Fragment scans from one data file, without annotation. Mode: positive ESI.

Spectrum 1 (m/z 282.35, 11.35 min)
peaks = [(266.18, 10), (265.16, 100), (264.20, 6), (251.15, 7), (250.12, 35), (248.25, 5), (247.19, 60), (226.20, 3), (212.23, 4), (198.21, 3), (191.15, 3), (184.18, 4), (177.19, 3), (170.20, 4), (163.15, 4), (156.10, 3), (151.13, 2), (149.12, 4), (142.09, 3), (137.10, 3), (135.09, 3), (128.09, 4), (125.05, 2), (113.96, 2), (111.04, 3), (109.06, 3), (95.04, 2)]

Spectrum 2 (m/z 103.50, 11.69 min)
peaks = [(99.69, 5), (92.00, 8), (91.00, 75), (90.31, 23), (86.87, 58), (85.89, 44), (84.80, 16), (82.38, 5), (81.77, 15), (74.93, 26), (73.94, 15), (70.92, 18), (61.74, 3), (59.95, 100), (57.86, 10), (55.85, 4)]

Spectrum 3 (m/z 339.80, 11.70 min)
peaks = [(331.31, 4), (323.21, 14), (322.25, 100), (321.21, 63), (309.01, 4), (305.38, 4), (304.24, 49), (303.16, 17), (295.17, 8), (293.18, 8), (282.33, 4), (276.05, 3), (269.22, 3), (268.35, 3), (255.20, 3), (254.04, 5), (241.25, 6), (240.22, 6), (227.25, 5), (226.09, 5), (224.17, 4), (221.84, 4), (213.29, 3), (212.27, 4), (209.96, 4), (199.31, 5), (198.16, 5), (191.90, 8), (185.18, 3), (180.18, 3), (170.03, 4), (158.85, 7), (156.07, 4), (149.08, 3), (134.93, 3), (128.01, 3)]

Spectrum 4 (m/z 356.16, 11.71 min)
peaks = [(340.23, 7), (339.23, 34), (338.14, 87), (337.14, 89), (334.10, 5), (328.27, 4), (323.05, 9), (320.18, 6), (319.14, 6), (314.26, 4), (313.36, 4), (312.22, 15), (311.14, 22), (310.12, 18), (307.23, 6), (294.24, 7), (292.05, 9), (284.22, 14), (266.17, 7), (265.33, 6), (257.10, 7), (256.13, 6), (253.22, 4), (243.10, 4), (241.16, 9), (240.17, 18), (236.00, 5), (227.10, 11), (209.03, 25), (207.99, 100), (192.23, 14), (175.09, 5), (147.07, 32), (139.99, 7), (130.10, 15), (129.04, 8)]

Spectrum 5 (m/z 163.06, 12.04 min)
peaks = [(146.02, 4), (144.92, 20), (143.93, 58), (135.05, 8), (134.00, 7), (131.01, 2), (130.02, 8), (126.04, 16), (121.06, 3), (118.94, 4), (117.95, 3), (115.93, 5), (111.99, 4), (104.01, 2), (102.87, 90), (102.02, 28), (90.94, 3), (84.97, 4), (75.92, 4), (62.82, 3), (59.87, 100)]

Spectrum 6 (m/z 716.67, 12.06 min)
peaks = [(697.49, 3), (598.39, 22), (597.36, 95), (596.37, 3), (519.39, 3), (516.39, 17), (515.43, 64), (484.35, 3), (402.26, 11), (401.20, 58), (398.32, 19), (397.32, 90), (383.35, 3), (320.26, 15), (319.28, 100), (315.30, 3), (284.25, 2), (283.18, 3)]

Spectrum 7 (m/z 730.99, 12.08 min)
peaks = [(711.50, 8), (625.33, 8), (612.41, 15), (611.33, 100), (530.51, 10), (529.38, 70), (519.46, 28), (484.41, 2), (425.34, 6), (412.25, 10), (411.25, 73), (402.42, 6), (401.25, 50), (383.29, 2), (320.29, 5), (319.20, 90), (305.22, 3), (284.20, 4), (283.20, 3)]

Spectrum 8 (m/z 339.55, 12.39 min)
peaks = [(322.26, 27), (321.28, 100), (304.29, 12), (303.29, 51), (282.21, 4), (268.23, 5), (254.25, 7), (240.19, 7), (226.19, 6), (212.20, 6), (198.09, 6), (191.96, 7), (191.21, 3), (184.07, 5), (177.11, 2), (170.13, 4), (163.03, 2), (158.95, 3), (156.00, 4), (149.07, 3), (142.03, 3), (134.96, 2), (128.09, 3), (124.99, 2)]

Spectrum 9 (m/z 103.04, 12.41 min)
peaks = [(91.31, 27), (90.33, 10), (86.01, 12), (84.92, 28), (83.79, 100), (82.01, 3), (81.44, 4), (74.97, 6), (73.97, 96), (71.98, 5), (69.96, 24), (59.94, 38), (55.98, 10)]

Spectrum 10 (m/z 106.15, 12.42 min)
peaks = [(105.91, 3), (88.95, 5), (87.99, 99), (86.88, 35), (60.96, 21), (59.91, 100)]

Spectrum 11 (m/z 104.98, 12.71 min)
peaks = [(87.85, 6), (86.85, 100), (85.84, 42), (59.87, 13), (57.86, 4)]

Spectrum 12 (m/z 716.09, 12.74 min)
peaks = [(697.41, 4), (598.32, 16), (597.35, 83), (596.36, 3), (519.33, 4), (516.40, 15), (515.42, 60), (402.30, 10), (401.28, 61), (398.27, 18), (397.30, 92), (396.48, 2), (383.34, 2), (320.28, 13), (319.29, 100), (315.50, 2), (284.32, 3), (283.23, 3)]

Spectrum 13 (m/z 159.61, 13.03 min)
peaks = [(143.05, 2), (142.01, 4), (141.04, 8), (132.96, 3), (132.00, 14), (117.00, 14), (116.02, 3), (114.86, 72), (113.85, 22), (112.93, 100), (111.94, 2), (100.97, 6), (99.98, 4), (98.84, 9), (94.92, 3), (74.98, 5), (69.99, 5)]

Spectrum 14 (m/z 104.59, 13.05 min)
peaks = [(87.84, 3), (86.87, 100), (85.86, 46), (59.89, 13), (57.93, 3)]

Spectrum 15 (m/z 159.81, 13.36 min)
peaks = [(143.03, 3), (142.07, 4), (140.97, 10), (131.90, 13), (118.02, 3), (116.97, 13), (116.04, 5), (114.91, 61), (113.89, 17), (112.88, 100), (112.02, 3), (101.00, 7), (99.93, 5), (98.94, 7), (94.94, 6), (74.95, 5), (70.01, 5)]

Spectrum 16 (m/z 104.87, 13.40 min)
peaks = [(87.88, 5), (86.86, 100), (85.92, 46), (59.88, 19), (57.95, 3)]

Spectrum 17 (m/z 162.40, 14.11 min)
peaks = [(145.06, 14), (143.95, 76), (143.03, 10), (135.08, 4), (134.01, 5), (132.95, 12), (131.05, 3), (130.04, 16), (129.04, 5), (125.98, 8), (121.13, 2), (119.93, 4), (118.01, 6), (115.91, 4), (115.01, 5), (112.01, 11), (102.88, 85), (101.95, 33), (89.91, 7), (84.96, 2), (76.05, 3), (59.89, 100)]

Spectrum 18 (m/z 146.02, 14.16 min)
peaks = [(128.89, 21), (127.95, 100), (117.93, 2), (103.94, 10), (100.06, 2), (86.92, 13), (85.89, 8), (60.00, 5)]

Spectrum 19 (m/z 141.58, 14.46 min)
peaks = [(122.94, 3), (114.83, 3), (96.90, 100), (95.92, 24), (74.88, 79), (73.92, 21)]

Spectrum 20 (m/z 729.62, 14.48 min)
peaks = [(712.47, 8), (711.39, 16), (710.35, 7), (686.51, 7), (685.33, 10), (612.32, 13), (611.32, 78), (610.42, 8), (609.64, 3), (599.12, 2), (563.03, 2), (547.07, 6), (543.27, 3), (530.42, 15), (529.46, 66), (528.38, 4), (520.42, 5), (519.35, 47), (513.22, 2), (425.25, 3), (412.33, 14), (411.22, 100), (410.25, 6), (409.35, 3), (402.36, 13), (401.15, 67), (393.25, 2), (392.42, 2), (385.30, 3), (383.30, 3), (329.31, 4), (320.21, 15), (319.25, 88), (305.34, 6), (303.36, 2), (283.04, 3)]

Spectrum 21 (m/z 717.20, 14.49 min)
peaks = [(697.46, 2), (673.39, 2), (672.53, 2), (599.40, 5), (598.37, 32), (597.42, 88), (596.82, 3), (519.32, 3), (516.33, 17), (515.32, 63), (402.33, 9), (401.21, 44), (399.28, 3), (398.25, 14), (397.22, 71), (383.25, 3), (321.32, 3), (320.19, 16), (319.15, 100), (284.10, 4), (283.08, 3)]

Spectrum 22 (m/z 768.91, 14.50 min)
peaks = [(752.49, 5), (751.42, 100), (750.48, 75), (749.54, 21), (733.47, 21), (732.52, 10), (731.53, 2), (723.53, 3), (722.43, 6), (720.46, 3), (715.41, 3), (714.50, 3), (668.35, 31), (667.46, 19), (666.39, 2), (652.39, 9), (651.40, 25), (650.30, 94), (649.46, 33), (622.43, 12), (621.54, 11), (569.41, 3), (568.39, 92), (567.50, 23), (554.35, 13), (551.34, 6), (550.41, 3), (537.35, 10), (525.46, 4), (485.80, 5), (469.24, 7), (468.27, 8), (454.21, 12), (451.33, 4), (425.27, 6), (407.33, 4)]

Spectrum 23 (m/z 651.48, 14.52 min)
peaks = [(633.57, 3), (633.05, 2), (632.43, 3), (623.42, 20), (622.39, 69), (616.73, 3), (604.45, 3), (567.45, 3), (565.32, 2), (552.33, 21), (551.21, 100), (550.23, 5), (538.31, 2), (486.68, 3), (486.03, 5), (468.28, 5), (427.91, 2), (408.52, 3), (407.27, 3), (391.07, 7), (377.82, 2), (350.33, 3), (321.34, 2), (320.30, 4), (294.12, 3), (290.96, 2), (277.01, 2), (255.10, 3)]

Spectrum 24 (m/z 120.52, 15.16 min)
peaks = [(107.98, 5), (102.87, 8), (101.87, 100), (92.89, 14), (73.88, 97), (71.88, 12), (58.99, 3), (57.97, 3)]

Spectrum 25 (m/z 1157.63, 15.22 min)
peaks = [(1140.78, 8), (1140.27, 3), (1139.58, 21), (1138.63, 13), (1136.96, 4), (1134.47, 10), (1131.05, 4), (1126.91, 6), (1125.14, 4), (1120.27, 2), (1118.43, 25), (1116.77, 4), (1061.86, 4), (1057.09, 2), (1039.59, 16), (1038.47, 30), (1037.39, 100), (1036.62, 11), (1011.69, 16), (1010.50, 4), (826.32, 4), (684.60, 5)]

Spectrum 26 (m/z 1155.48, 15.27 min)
peaks = [(1138.40, 4), (1137.30, 15), (1136.36, 6), (1118.51, 6), (1117.49, 8), (1116.35, 22), (1098.42, 2), (1097.32, 6), (1062.42, 6), (1038.61, 5), (1037.45, 29), (1036.47, 42), (1035.43, 100), (1034.46, 11), (1011.55, 8), (1010.53, 9), (1009.46, 25), (853.57, 4)]

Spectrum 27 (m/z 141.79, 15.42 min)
peaks = [(123.95, 7), (122.88, 4), (114.81, 5), (113.88, 2), (97.95, 3), (96.92, 100), (95.89, 33), (81.91, 2), (74.94, 78), (73.90, 29)]

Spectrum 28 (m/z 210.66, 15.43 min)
peaks = [(194.14, 4), (193.05, 15), (192.04, 100), (183.06, 16), (182.03, 8), (165.99, 4), (164.03, 4), (151.05, 2), (150.11, 3), (140.04, 3), (137.91, 4), (124.09, 4), (121.90, 4), (110.86, 4), (109.95, 73), (98.07, 5), (94.99, 3), (69.92, 3)]

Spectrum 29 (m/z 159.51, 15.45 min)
peaks = [(150.60, 4), (143.00, 3), (141.98, 10), (140.96, 18), (131.92, 51), (128.10, 4), (118.01, 7), (116.96, 11), (115.98, 9), (114.87, 79), (113.97, 23), (112.92, 100), (112.05, 8), (101.02, 19), (99.97, 6), (98.90, 10), (94.90, 2), (75.07, 5), (73.86, 3), (71.00, 3), (69.95, 5)]

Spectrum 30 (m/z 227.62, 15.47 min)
peaks = [(211.04, 57), (210.04, 100), (209.07, 15), (181.95, 4), (168.93, 9), (167.99, 3), (95.85, 8), (83.94, 4)]

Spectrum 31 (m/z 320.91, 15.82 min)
peaks = [(304.18, 9), (303.06, 30), (302.11, 11), (276.23, 2), (261.08, 9), (260.14, 3), (203.12, 15), (175.01, 2), (141.02, 2), (139.89, 100), (118.01, 7)]

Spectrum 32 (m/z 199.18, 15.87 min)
peaks = [(181.96, 7), (180.93, 100), (179.97, 86), (170.08, 4), (164.01, 2), (162.81, 17), (154.98, 20), (154.02, 63), (152.95, 10), (139.08, 2), (137.92, 31), (109.02, 2), (105.02, 4)]

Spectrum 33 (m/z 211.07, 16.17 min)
peaks = [(193.98, 4), (192.98, 11), (192.00, 100), (183.03, 11), (182.09, 11), (165.98, 4), (165.06, 2), (164.08, 4), (150.04, 5), (139.99, 4), (138.14, 4), (124.04, 4), (121.92, 2), (109.92, 77), (98.00, 4), (94.98, 3), (69.97, 3)]

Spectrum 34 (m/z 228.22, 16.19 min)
peaks = [(211.09, 27), (210.08, 100), (209.07, 12), (183.15, 2), (181.97, 3), (169.02, 5), (95.84, 6), (83.95, 3)]

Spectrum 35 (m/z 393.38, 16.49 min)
peaks = [(379.39, 100), (378.23, 18), (377.25, 76), (376.41, 5), (375.39, 10), (362.30, 9), (361.30, 5), (360.32, 10), (348.34, 4), (335.27, 4), (334.23, 5), (320.27, 7), (308.26, 4), (306.23, 6), (296.22, 6), (295.24, 28), (294.27, 6), (293.24, 4), (292.17, 6), (281.22, 7), (280.23, 6), (278.25, 5), (266.19, 4), (253.22, 21), (252.17, 42), (240.16, 4), (239.18, 24), (238.15, 38), (232.38, 4), (230.28, 12), (226.22, 6), (222.19, 4), (175.18, 20), (161.14, 12), (160.16, 4), (120.08, 4)]

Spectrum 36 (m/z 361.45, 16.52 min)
peaks = [(345.18, 3), (344.20, 8), (343.08, 20), (342.27, 5), (330.24, 2), (325.04, 6), (315.22, 3), (301.98, 2), (301.11, 5), (300.25, 4), (271.13, 4), (268.33, 2), (250.76, 2), (249.06, 3), (246.03, 23), (244.99, 100), (244.00, 3), (229.93, 4), (228.92, 3), (218.09, 5), (216.95, 63), (213.94, 13), (202.13, 2), (186.08, 2), (181.09, 7), (178.03, 2), (117.98, 4)]

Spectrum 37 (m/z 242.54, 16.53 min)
peaks = [(226.15, 35), (225.11, 100), (224.08, 9), (223.12, 10), (209.12, 3), (198.05, 4), (197.04, 3), (182.04, 2), (153.02, 3), (128.92, 7), (128.11, 2)]

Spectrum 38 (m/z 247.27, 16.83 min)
peaks = [(231.16, 29), (230.16, 70), (229.00, 100), (228.05, 64), (220.06, 27), (219.12, 31), (218.01, 22), (215.21, 7), (206.16, 11), (204.12, 17), (203.08, 21), (202.07, 33), (201.10, 15), (200.15, 8), (192.17, 14), (183.17, 7), (182.15, 18), (181.12, 11), (178.07, 13), (176.08, 24), (175.14, 16), (157.97, 8), (157.01, 8), (156.09, 10), (150.04, 26), (147.11, 16), (136.06, 8), (135.03, 9), (133.04, 16), (130.07, 7), (129.05, 48), (121.06, 17), (117.97, 89), (115.99, 7), (96.00, 7), (93.05, 8)]

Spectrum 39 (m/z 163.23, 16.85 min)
peaks = [(145.98, 19), (144.96, 15), (143.93, 33), (136.06, 2), (135.11, 8), (134.10, 3), (130.96, 2), (129.93, 9), (126.10, 5), (121.94, 2), (120.92, 3), (119.98, 8), (119.01, 4), (111.97, 8), (107.05, 2), (103.94, 5), (102.86, 80), (101.98, 28), (84.88, 3), (60.98, 4), (59.89, 100)]

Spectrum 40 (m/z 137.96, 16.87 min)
peaks = [(125.50, 2), (120.89, 100), (94.97, 13), (80.94, 10)]

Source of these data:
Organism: Streptomyces coelicolor
Instrument: LTQ FT
Preparation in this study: nanoDESI-MS directly from colonies on agar; polar and non-polar extraction solvents; LTQ FT instrument.
Study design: Streptomyces coelicolor colonies on agar were analysed by nanoDESI-MS to test the effect of an actinobacterial signaling metabolite (HYM) compared with untreated controls. Colonies were sampled over several days in polar and non-polar modes.
Sample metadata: time: day 2; treatment: HYM signaling metabolite; method: nanoDESI-MS non-polar; material: colony on agar
Study: Streptomyces coelicolor vs. bacterial signaling molecules
Accession: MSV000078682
